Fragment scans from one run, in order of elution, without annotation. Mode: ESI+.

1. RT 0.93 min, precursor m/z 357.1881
	81.027   12
	89.057   34
	93.028   32
	123.042   89
	137.057   22
	139.034   33
	141.071   22
	141.091   17
	154.058   25
	175.095   13
	175.148   34
	195.100   28
	197.077   70
	198.081   25
	211.092   23
	214.921   17
	253.103   51
	269.133   100
	270.140   13
	270.854   14
	271.131   13
	297.841   15

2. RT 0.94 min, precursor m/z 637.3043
	137.056   100
	179.065   32
	196.106   42
	197.079   46
	207.098   59
	211.093   64
	225.111   35
	251.086   33
	269.136   24
	271.112   35
	283.113   42
	286.133   41
	299.141   61
	335.185   36
	345.157   31
	364.227   48
	383.168   22
	415.187   23
	419.180   42
	475.214   78
	509.207   21
	637.303   56

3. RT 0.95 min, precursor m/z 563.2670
	89.060   95
	123.039   41
	131.069   26
	133.087   36
	137.036   32
	137.057   90
	197.077   62
	199.077   27
	207.095   33
	211.094   100
	223.096   25
	229.104   27
	235.126   16
	249.158   23
	253.143   16
	269.110   22
	269.136   29
	271.112   36
	309.163   21
	373.182   57
	433.203   27
	547.332   23

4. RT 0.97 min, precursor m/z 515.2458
	72.079   17
	101.061   19
	113.060   34
	123.042   63
	137.057   32
	178.083   17
	197.078   40
	225.189   19
	236.124   19
	237.108   44
	251.125   19
	253.131   23
	272.111   18
	279.117   21
	311.148   16
	325.159   100
	327.101   36
	330.209   17
	348.225   40
	385.179   26
	386.180   26
	399.198   22

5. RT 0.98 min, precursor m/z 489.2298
	71.049   32
	73.063   19
	89.061   29
	104.105   21
	122.032   23
	123.041   65
	133.084   16
	137.056   100
	146.979   25
	151.072   16
	165.052   28
	179.069   28
	180.053   23
	193.082   27
	211.093   31
	263.167   18
	265.161   23
	271.113   61
	299.145   44
	326.163   27
	327.140   14
	362.895   19

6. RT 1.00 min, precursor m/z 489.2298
	53.039   20
	86.076   16
	93.031   17
	123.038   56
	133.073   100
	189.093   43
	193.801   37
	370.755   44

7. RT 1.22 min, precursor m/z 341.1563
	55.055   100
	57.071   54
	58.961   32
	67.056   39
	107.049   43
	154.888   29
	157.102   11
	190.910   45
	208.107   19
	212.118   9

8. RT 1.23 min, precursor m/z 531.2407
	122.065   83
	123.041   100
	135.068   12
	212.823   42
	222.082   38
	276.895   30
	366.816   5

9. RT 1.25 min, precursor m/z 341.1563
	73.028   16
	107.084   23
	121.042   11
	121.062   57
	123.041   100
	124.046   7
	127.120   21
	128.105   16
	133.085   12
	137.058   20
	139.034   6
	151.864   12
	164.080   33
	180.053   11
	209.128   17
	210.079   7
	211.090   12
	237.070   11
	282.279   12
	303.836   8

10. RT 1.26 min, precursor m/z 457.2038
	55.053   30
	57.058   12
	71.048   12
	86.097   100
	87.100   35
	90.978   5
	123.038   7
	155.067   29

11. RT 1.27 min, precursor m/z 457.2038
	80.023   12
	86.096   34
	93.030   9
	121.027   13
	121.062   33
	123.041   71
	137.057   100
	138.059   22
	159.064   13
	164.079   16
	177.089   11
	195.099   11
	197.079   10
	221.112   13
	267.066   14
	267.152   11
	278.180   20
	327.140   15
	387.118   8
	414.843   12
	429.201   9
	457.203   10

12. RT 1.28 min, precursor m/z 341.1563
	55.053   100
	56.964   78
	105.044   85
	106.067   24
	106.085   39
	107.083   27
	143.903   25
	148.050   27
	194.102   72
	234.835   90
	304.870   61

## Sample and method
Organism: Tunicata
MS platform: 6545 Q-TOF LC/MS
Preparation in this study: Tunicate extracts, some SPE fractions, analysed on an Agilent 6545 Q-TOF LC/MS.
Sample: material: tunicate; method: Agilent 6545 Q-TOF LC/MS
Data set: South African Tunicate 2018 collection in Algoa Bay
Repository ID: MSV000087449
